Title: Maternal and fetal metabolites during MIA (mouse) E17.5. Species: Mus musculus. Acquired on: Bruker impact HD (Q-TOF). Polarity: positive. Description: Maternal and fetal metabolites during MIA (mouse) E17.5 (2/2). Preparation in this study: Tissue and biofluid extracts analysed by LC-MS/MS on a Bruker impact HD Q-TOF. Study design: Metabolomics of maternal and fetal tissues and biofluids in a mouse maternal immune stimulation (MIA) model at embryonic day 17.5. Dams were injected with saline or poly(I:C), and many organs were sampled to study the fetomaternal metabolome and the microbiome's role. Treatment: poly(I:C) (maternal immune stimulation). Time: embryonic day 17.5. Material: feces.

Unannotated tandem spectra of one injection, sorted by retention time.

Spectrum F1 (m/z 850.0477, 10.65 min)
strong (>30%): 807.9989 809.0006
medium (5-30%): 850.0479 675.9816 543.9633 184.0726 414.2862 807.9282 848.5078 264.2638 252.2758 846.5695 308.9603 356.2734 631.8600 385.2841 200.9841 303.0374

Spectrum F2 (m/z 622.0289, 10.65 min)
strong (>30%): 622.0269
medium (5-30%): 540.0095 349.9672 619.4642 619.4970 619.3608 620.3910 125.9897 137.0553 432.4075 290.9256 204.0919 229.0609 331.9461
weak (<5%): 268.1909 520.2981 620.4810 386.7881

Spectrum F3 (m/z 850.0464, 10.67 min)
strong (>30%): 808.0025 850.0484
medium (5-30%): 809.0009 675.9804 245.9338 563.9706 304.7986 343.2003 297.1262 676.9766 569.3242 634.3751 244.1076 303.1646 385.2744 534.3126 583.9609 847.4932

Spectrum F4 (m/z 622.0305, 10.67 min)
strong (>30%): 622.0308
medium (5-30%): 619.3603 618.4743 619.4257 620.4229 287.9487 329.9590 558.0129 177.0546 292.9177
weak (<5%): 290.9203 213.1537 125.9908 191.1778 334.9401 477.9855 321.2484 114.0735

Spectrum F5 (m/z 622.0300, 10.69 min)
strong (>30%): 622.0265
medium (5-30%): 619.3535 618.4789 585.4233 620.4398 99.0799 619.4316 540.0075 620.3818 413.9815 185.9492
weak (<5%): 223.1163 138.0576 267.9437 619.4782 295.2070 595.3892 193.1049

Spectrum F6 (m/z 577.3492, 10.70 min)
strong (>30%): 577.3489
medium (5-30%): 144.0683
weak (<5%): 574.3482 352.2457 574.4198 575.3414 162.1329 554.5144 383.3905 575.2893 126.0552 316.9958 87.0441 371.1483 437.3531 522.8077 147.1192 163.1462

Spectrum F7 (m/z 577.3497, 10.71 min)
strong (>30%): 577.3484
weak (<5%): 204.0862 131.0843 575.4525 123.0476 121.1022 557.4439 575.3680 119.0888 557.4979 574.4135 498.3132 555.5345 549.2773 202.1222 359.1567 177.0625 213.1793

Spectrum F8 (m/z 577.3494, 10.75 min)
strong (>30%): 577.3529
medium (5-30%): 575.4556 575.3900 437.3432 575.3524 574.4489 465.3519 395.3646 402.3499 111.0846 212.1531 218.2000
weak (<5%): 261.2248 108.0849 173.1283 230.1382 137.0933 264.2735

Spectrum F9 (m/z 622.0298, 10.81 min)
strong (>30%): 622.0288 205.0963
medium (5-30%): 137.0584 188.0703 620.4878 417.3703 540.0027 393.9677 144.0630 477.9834 353.9503 619.4409 138.0532 121.0998 620.4036 247.9273 81.0714 225.1645

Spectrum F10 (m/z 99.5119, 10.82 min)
strong (>30%): 97.0104 98.0038
medium (5-30%): 87.9578 80.9380

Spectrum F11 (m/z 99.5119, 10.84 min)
strong (>30%): 97.0106 88.0034 99.5096 98.0093
medium (5-30%): 88.5027

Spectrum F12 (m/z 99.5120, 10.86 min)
strong (>30%): 97.0087
medium (5-30%): 78.9984 74.9378 98.0083

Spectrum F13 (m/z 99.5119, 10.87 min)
strong (>30%): 99.5130 97.0093 88.0027
medium (5-30%): 97.5093 89.5111

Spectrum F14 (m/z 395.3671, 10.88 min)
strong (>30%): 395.3705
medium (5-30%): 109.1004 236.9910 86.0984 81.0711 393.3107 83.0858 132.1076 123.1196 147.0692 147.1177 339.3154 185.1322 255.2061 82.9133 145.1045 350.3364 358.2108

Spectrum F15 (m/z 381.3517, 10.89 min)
strong (>30%): 381.3514
medium (5-30%): 159.1169 251.0809 109.0987 187.1452 361.2171 145.1009 241.1927 81.0685 173.1339 147.1197 117.0728 339.1847 121.1027 152.1509 328.0136 379.2274 143.0014

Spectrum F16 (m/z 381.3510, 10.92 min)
strong (>30%): 381.3499
medium (5-30%): 251.0809 147.1165 145.1010 261.2592 379.2848 133.1003 97.1001 252.0845 309.1530 255.2055 333.7122 358.7922 361.1790 95.0872 195.1266 330.1863 361.2719

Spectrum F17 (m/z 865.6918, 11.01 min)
strong (>30%): 521.3592 367.3186
medium (5-30%): 522.3630 461.3376 479.3505 368.3216 462.3432 480.3524
weak (<5%): 865.6806 523.3618

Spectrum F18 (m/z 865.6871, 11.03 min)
strong (>30%): 521.3594 367.3144 522.3623 461.3386
medium (5-30%): 479.3490 368.3216 480.3506
weak (<5%): 462.3456 865.6923 523.3621

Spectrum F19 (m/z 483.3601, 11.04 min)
strong (>30%): 483.3619
medium (5-30%): 324.2726 266.2834 172.0772 481.3639 95.0844 326.2667 169.0470
weak (<5%): 140.0724 380.3466 267.2709 463.3781 313.2775 206.0275 206.0859 334.3474 335.2410 369.2702

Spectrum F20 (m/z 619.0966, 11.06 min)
strong (>30%): 619.0973 617.4755
medium (5-30%): 615.4536 361.0163 616.4621 616.4242
weak (<5%): 117.0885 404.9611 344.9756 226.0425 245.9365 343.0201 615.4197 617.3295 420.9913 432.0779 617.3833 267.9386

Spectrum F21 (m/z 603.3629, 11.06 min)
strong (>30%): 603.3660
medium (5-30%): 600.4308 559.3926 161.1301 601.4613 301.0855 101.0720 587.4311 541.3259 407.2475 600.4901 474.2992 547.2792
weak (<5%): 554.3666 313.2863 590.3568 298.3147 426.2353

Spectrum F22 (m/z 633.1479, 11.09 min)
strong (>30%): 633.1502
medium (5-30%): 373.1015 357.0664 371.0968 223.0611 355.0753 225.0435 356.0697 300.0596 631.4485 224.0654 374.0984 372.0979 87.0430
weak (<5%): 299.0589 447.1133 297.0822 630.4662

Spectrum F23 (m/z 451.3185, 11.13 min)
strong (>30%): 183.0407 451.3181
medium (5-30%): 155.0082 98.9845 127.0143 325.3037 97.0994
weak (<5%): 125.1295 449.4004 109.0996 85.0999 184.0478 81.0695

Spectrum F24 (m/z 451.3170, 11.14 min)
strong (>30%): 183.0404 155.0097 451.3189
medium (5-30%): 98.9852 123.0422 325.3097 249.2658 448.3817 184.0439 449.3335 97.1024 449.3889 153.1667 431.3896 119.0831
weak (<5%): 125.1338 449.2988 85.0999

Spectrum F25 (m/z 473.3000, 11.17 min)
strong (>30%): 473.3004
medium (5-30%): 471.3335 258.1876 155.0077 470.3585 202.1223
weak (<5%): 296.1003 205.0183 326.7516 422.1732 127.0676 456.3038 471.3864 159.0444 189.0847 344.1469 123.0360 148.9941

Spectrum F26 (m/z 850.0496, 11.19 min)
strong (>30%): 807.9993
medium (5-30%): 850.0502 809.0066 675.9799 184.0779 382.2785 451.9645 471.9510 846.5800 471.0925 847.5326 359.9410 385.2678
weak (<5%): 675.9337 299.9263 414.2742 463.3500 570.2142

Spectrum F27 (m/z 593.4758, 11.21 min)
strong (>30%): 593.4752
medium (5-30%): 321.2396
weak (<5%): 295.2229 147.1154 145.0825 590.4583 591.3626 578.3102 591.4401 270.2166 322.2556 464.3406 217.1895 322.2268 325.0251 392.3059 224.1211 321.1945

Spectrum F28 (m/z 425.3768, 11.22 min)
strong (>30%): 425.3799 123.1165 119.0826 135.1152 165.0919 95.0870 109.1014
medium (5-30%): 105.0692 423.3472 407.3690 167.0691 121.1010 149.1321 159.1158 191.1755 132.0007 423.3902 201.1222

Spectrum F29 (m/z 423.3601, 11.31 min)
strong (>30%): 423.3633
medium (5-30%): 203.1769 189.1623 257.2289 95.0856 135.1154 227.1768 149.1309 177.1660 161.1302 163.1537 301.1835 271.2423 283.2407 217.2004 171.1168 421.3802 165.0877

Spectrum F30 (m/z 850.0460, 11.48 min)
strong (>30%): 808.0019
medium (5-30%): 850.0401 808.9958 675.9864 264.2726 563.9609 847.5585
weak (<5%): 532.4011 246.9192 655.9645 134.0950 810.0079 366.1422 431.9437 319.9342 551.4904 138.0611 675.8765
